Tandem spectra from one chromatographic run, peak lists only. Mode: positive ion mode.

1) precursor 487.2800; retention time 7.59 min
#1 {59.9988, 3}
#2 {89.0601, 3}
#3 {100.8523, 3}
#4 {286.3431, 3}
#5 {317.1760, 3}
#6 {442.2409, 14}
#7 {451.3033, 100}
#8 {452.3049, 12}

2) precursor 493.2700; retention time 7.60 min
#1 {95.0863, 5}
#2 {194.2194, 7}
#3 {227.1595, 6}
#4 {295.1358, 6}
#5 {337.1823, 21}
#6 {355.1916, 11}
#7 {361.1799, 6}
#8 {363.1981, 46}
#9 {375.1976, 9}
#10 {381.2094, 10}
#11 {393.2072, 45}
#12 {404.2253, 24}
#13 {411.2201, 100}
#14 {412.2212, 6}
#15 {429.2313, 32}
#16 {434.2365, 10}
#17 {452.2462, 43}
#18 {453.2476, 7}

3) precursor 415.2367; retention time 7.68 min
#1 {119.0854, 8}
#2 {295.1938, 8}
#3 {313.2047, 32}
#4 {314.2076, 2}
#5 {331.2155, 12}
#6 {336.2209, 9}
#7 {354.2318, 4}
#8 {369.2321, 3}
#9 {376.3188, 100}
#10 {377.2463, 2}
#11 {377.3218, 52}
#12 {378.3257, 14}
#13 {415.2367, 3}

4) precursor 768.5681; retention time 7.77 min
#1 {57.0703, 24}
#2 {59.0495, 3}
#3 {95.0853, 2}
#4 {133.0854, 3}
#5 {160.9366, 2}
#6 {195.0368, 2}
#7 {263.0457, 34}
#8 {319.1089, 41}
#9 {344.1811, 2}
#10 {375.1720, 100}
#11 {376.1750, 8}
#12 {431.2336, 41}
#13 {467.6996, 2}
#14 {487.2965, 15}
#15 {587.4779, 2}
#16 {642.2423, 2}

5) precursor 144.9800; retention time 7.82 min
#1 {62.9295, 24}
#2 {103.9556, 21}
#3 {121.9661, 100}
#4 {131.9617, 3}
#5 {144.9821, 15}

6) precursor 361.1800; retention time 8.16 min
#1 {67.0546, 7}
#2 {68.9551, 5}
#3 {91.0542, 10}
#4 {160.0553, 7}
#5 {189.1634, 6}
#6 {192.2154, 7}
#7 {359.1655, 11}
#8 {361.1826, 100}

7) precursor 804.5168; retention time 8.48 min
#1 {56.0385, 3}
#2 {59.0496, 21}
#3 {69.0703, 4}
#4 {86.0970, 4}
#5 {89.0598, 4}
#6 {107.0687, 3}
#7 {115.0370, 9}
#8 {181.9637, 9}
#9 {184.0737, 29}
#10 {197.9604, 8}
#11 {199.9746, 25}
#12 {222.9926, 3}
#13 {223.9749, 23}
#14 {271.9948, 52}
#15 {277.2493, 5}
#16 {341.3044, 8}
#17 {372.1725, 6}
#18 {381.2979, 25}
#19 {389.1804, 5}
#20 {408.1905, 5}
#21 {419.1859, 8}
#22 {433.2257, 9}
#23 {436.2262, 26}
#24 {448.2249, 7}
#25 {449.2002, 7}
#26 {464.2199, 8}
#27 {466.2299, 6}
#28 {477.0923, 5}
#29 {490.2356, 5}
#30 {493.2232, 7}
#31 {538.2573, 100}
#32 {539.2557, 12}

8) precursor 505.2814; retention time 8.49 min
#1 {57.0704, 2}
#2 {67.0546, 3}
#3 {69.0703, 3}
#4 {81.0700, 3}
#5 {93.0700, 3}
#6 {95.0857, 6}
#7 {109.1011, 3}
#8 {116.9635, 3}
#9 {121.1009, 3}
#10 {135.1166, 2}
#11 {146.9735, 20}
#12 {164.9844, 79}
#13 {169.9901, 3}
#14 {174.8675, 2}
#15 {188.0002, 25}
#16 {191.0003, 4}
#17 {203.0004, 3}
#18 {221.0111, 18}
#19 {335.1671, 14}
#20 {337.1817, 18}
#21 {339.1968, 21}
#22 {341.3048, 12}
#23 {355.1933, 4}
#24 {357.2084, 43}
#25 {358.2126, 4}
#26 {371.2273, 2}
#27 {375.2191, 13}
#28 {380.1834, 2}
#29 {380.2248, 16}
#30 {398.2352, 2}
#31 {413.2372, 7}
#32 {431.2451, 100}
#33 {432.2485, 11}
#34 {454.2615, 3}
#35 {472.2744, 8}
#36 {487.2718, 4}

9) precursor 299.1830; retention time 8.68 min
#1 {57.0704, 7}
#2 {60.9009, 5}
#3 {71.0859, 11}
#4 {77.9982, 5}
#5 {81.0703, 8}
#6 {83.0854, 6}
#7 {85.1011, 6}
#8 {95.0857, 5}
#9 {257.2665, 9}
#10 {299.1833, 100}

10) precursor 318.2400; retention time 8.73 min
#1 {128.0436, 4}
#2 {132.8355, 4}
#3 {135.9258, 5}
#4 {153.9363, 5}
#5 {244.8574, 5}
#6 {253.8623, 21}
#7 {254.8441, 7}
#8 {272.8531, 6}
#9 {275.2883, 5}
#10 {309.7167, 4}
#11 {318.2419, 100}

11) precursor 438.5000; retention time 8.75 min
#1 {55.9636, 2}
#2 {57.0704, 3}
#3 {69.0703, 2}
#4 {71.0858, 3}
#5 {85.1017, 3}
#6 {95.0858, 3}
#7 {121.1019, 2}
#8 {123.1177, 3}
#9 {190.7817, 2}
#10 {230.9826, 3}
#11 {270.3163, 3}
#12 {310.2705, 2}
#13 {438.5032, 100}

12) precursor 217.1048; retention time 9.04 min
#1 {80.9480, 5}
#2 {90.9767, 1}
#3 {94.9000, 3}
#4 {116.9718, 1}
#5 {133.9300, 12}
#6 {134.0714, 1}
#7 {134.9276, 2}
#8 {135.0663, 1}
#9 {135.0917, 1}
#10 {135.9264, 37}
#11 {148.0865, 1}
#12 {151.9396, 16}
#13 {152.9375, 5}
#14 {153.9370, 43}
#15 {167.9518, 1}
#16 {169.9501, 1}
#17 {171.9473, 3}
#18 {174.9555, 8}
#19 {175.0984, 6}
#20 {175.9556, 2}
#21 {176.0817, 3}
#22 {176.9529, 24}
#23 {217.1049, 100}

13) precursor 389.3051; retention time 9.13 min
#1 {55.0548, 2}
#2 {57.0703, 8}
#3 {71.0858, 3}
#4 {81.0699, 4}
#5 {95.0856, 3}
#6 {105.0698, 3}
#7 {107.0850, 3}
#8 {109.0649, 13}
#9 {109.1016, 2}
#10 {119.0854, 3}
#11 {123.0804, 3}
#12 {135.0804, 4}
#13 {143.0853, 3}
#14 {145.1015, 2}
#15 {147.0805, 4}
#16 {148.9526, 2}
#17 {161.0961, 10}
#18 {165.0910, 10}
#19 {177.0909, 12}
#20 {203.1058, 3}
#21 {242.7351, 2}
#22 {329.2850, 8}
#23 {347.2956, 10}
#24 {371.2945, 42}
#25 {372.3002, 4}
#26 {389.3080, 100}

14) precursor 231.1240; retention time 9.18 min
#1 {75.0834, 5}
#2 {88.1119, 6}
#3 {107.0606, 10}
#4 {121.0757, 8}
#5 {124.0874, 8}
#6 {148.0874, 61}
#7 {149.0714, 9}
#8 {149.0824, 29}
#9 {149.1064, 7}
#10 {150.0666, 9}
#11 {174.1286, 9}
#12 {189.1139, 15}
#13 {190.0973, 31}
#14 {190.1113, 9}
#15 {231.1205, 100}

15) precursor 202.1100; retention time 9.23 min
#1 {70.9422, 9}
#2 {111.9685, 100}
#3 {119.9571, 15}
#4 {120.0553, 3}
#5 {121.0762, 3}
#6 {129.9791, 22}
#7 {137.9671, 4}
#8 {140.8978, 2}
#9 {142.8190, 2}
#10 {152.9952, 31}
#11 {160.0870, 4}
#12 {161.0707, 3}
#13 {161.0822, 8}
#14 {162.0655, 3}
#15 {162.0901, 4}
#16 {162.1024, 4}
#17 {174.1023, 5}
#18 {175.0980, 4}
#19 {202.1099, 29}

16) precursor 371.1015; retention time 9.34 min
#1 {73.0472, 14}
#2 {91.0574, 46}
#3 {285.0085, 15}
#4 {311.2936, 100}
#5 {312.2977, 15}
#6 {334.0122, 7}
#7 {355.0723, 15}

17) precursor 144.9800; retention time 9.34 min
#1 {62.9295, 24}
#2 {103.9556, 27}
#3 {121.9662, 100}
#4 {131.9618, 4}
#5 {144.9823, 14}

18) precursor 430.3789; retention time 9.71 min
#1 {57.0704, 4}
#2 {89.9833, 4}
#3 {90.9767, 7}
#4 {147.9106, 5}
#5 {158.2050, 4}
#6 {158.9633, 5}
#7 {164.0836, 39}
#8 {164.0949, 5}
#9 {165.0912, 100}
#10 {166.0942, 5}
#11 {198.9055, 5}
#12 {205.1218, 11}
#13 {226.9508, 7}
#14 {250.0501, 5}
#15 {326.1591, 5}
#16 {430.3806, 55}

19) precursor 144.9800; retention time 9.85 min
#1 {62.9295, 22}
#2 {103.9556, 25}
#3 {121.9662, 100}
#4 {131.9617, 3}
#5 {144.9822, 15}

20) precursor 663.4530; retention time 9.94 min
#1 {57.0704, 26}
#2 {59.0496, 75}
#3 {111.0467, 6}
#4 {115.0751, 9}
#5 {115.9647, 6}
#6 {117.0911, 9}
#7 {306.7495, 7}
#8 {315.7369, 7}
#9 {327.0781, 23}
#10 {383.1430, 44}
#11 {403.6862, 6}
#12 {416.2331, 7}
#13 {424.0142, 7}
#14 {439.2026, 70}
#15 {495.2671, 100}
#16 {496.2694, 10}
#17 {513.9890, 7}
#18 {551.3270, 66}
#19 {607.4021, 8}

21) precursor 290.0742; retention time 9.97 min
#1 {64.9858, 5}
#2 {81.9321, 6}
#3 {151.1234, 13}
#4 {166.9701, 9}
#5 {265.0431, 42}
#6 {267.0585, 100}
#7 {283.2239, 8}
#8 {290.0746, 47}

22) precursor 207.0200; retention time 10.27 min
#1 {115.9642, 100}
#2 {116.9726, 4}
#3 {129.9798, 3}
#4 {133.9747, 21}
#5 {138.9801, 2}
#6 {156.9908, 21}
#7 {165.9911, 7}
#8 {184.0017, 9}
#9 {207.0179, 6}

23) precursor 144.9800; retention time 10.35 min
#1 {62.9295, 23}
#2 {103.9556, 23}
#3 {121.9662, 100}
#4 {131.9618, 3}
#5 {144.9822, 16}

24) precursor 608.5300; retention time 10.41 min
#1 {102.0241, 6}
#2 {153.0537, 9}
#3 {209.1172, 78}
#4 {237.1126, 100}
#5 {237.1350, 13}
#6 {238.1149, 9}
#7 {245.2980, 7}
#8 {293.1747, 27}
#9 {303.7345, 7}
#10 {314.3420, 6}
#11 {507.4836, 7}
#12 {507.8513, 7}

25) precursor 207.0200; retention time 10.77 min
#1 {115.9641, 100}
#2 {116.9724, 5}
#3 {129.9796, 3}
#4 {133.9747, 21}
#5 {138.9802, 2}
#6 {156.9908, 21}
#7 {165.9911, 6}
#8 {184.0016, 8}
#9 {207.0175, 6}

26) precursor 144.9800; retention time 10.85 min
#1 {62.9295, 22}
#2 {103.9556, 23}
#3 {121.9662, 100}
#4 {131.9618, 3}
#5 {144.9822, 15}

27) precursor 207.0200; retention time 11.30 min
#1 {115.9641, 100}
#2 {116.9727, 4}
#3 {129.9799, 4}
#4 {133.9747, 20}
#5 {142.9747, 2}
#6 {156.9907, 22}
#7 {165.9908, 7}
#8 {184.0015, 10}
#9 {207.0173, 6}

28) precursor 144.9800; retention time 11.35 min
#1 {62.9295, 23}
#2 {103.9556, 24}
#3 {121.9661, 100}
#4 {131.9617, 3}
#5 {144.9821, 15}

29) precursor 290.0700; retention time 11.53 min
#1 {62.0739, 4}
#2 {121.9659, 6}
#3 {125.9974, 11}
#4 {139.9227, 8}
#5 {150.9917, 6}
#6 {163.0174, 10}
#7 {222.0000, 6}
#8 {243.9202, 5}
#9 {244.9033, 8}
#10 {265.0426, 24}
#11 {267.0584, 100}
#12 {267.9180, 10}

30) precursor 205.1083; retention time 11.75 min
#1 {72.9373, 8}
#2 {90.9476, 3}
#3 {113.9637, 100}
#4 {127.9793, 3}
#5 {131.9742, 29}
#6 {154.9902, 30}
#7 {162.1024, 2}
#8 {163.0977, 8}
#9 {164.0815, 5}
#10 {164.0932, 3}
#11 {205.1084, 12}

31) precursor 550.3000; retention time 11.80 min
#1 {64.9776, 5}
#2 {78.9106, 3}
#3 {80.9481, 5}
#4 {82.9450, 4}
#5 {90.9767, 100}
#6 {120.9658, 11}
#7 {158.9644, 48}
#8 {164.0084, 6}
#9 {215.9377, 3}
#10 {226.9514, 46}
#11 {277.9099, 4}

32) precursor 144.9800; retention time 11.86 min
#1 {62.9295, 23}
#2 {103.9556, 25}
#3 {121.9662, 100}
#4 {131.9617, 3}
#5 {144.9822, 12}

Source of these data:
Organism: Mus musculus
Instrument: Q Exactive
Study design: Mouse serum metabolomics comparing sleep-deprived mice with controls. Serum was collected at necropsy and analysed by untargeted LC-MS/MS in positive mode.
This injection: material: serum; treatment: control (no sleep deprivation); extract: methanol-water (4:1); health: healthy; strain: C57BL/6N; method: C18 reverse phase, positive mode, Q Exactive
Study: ONR Primary - plasma
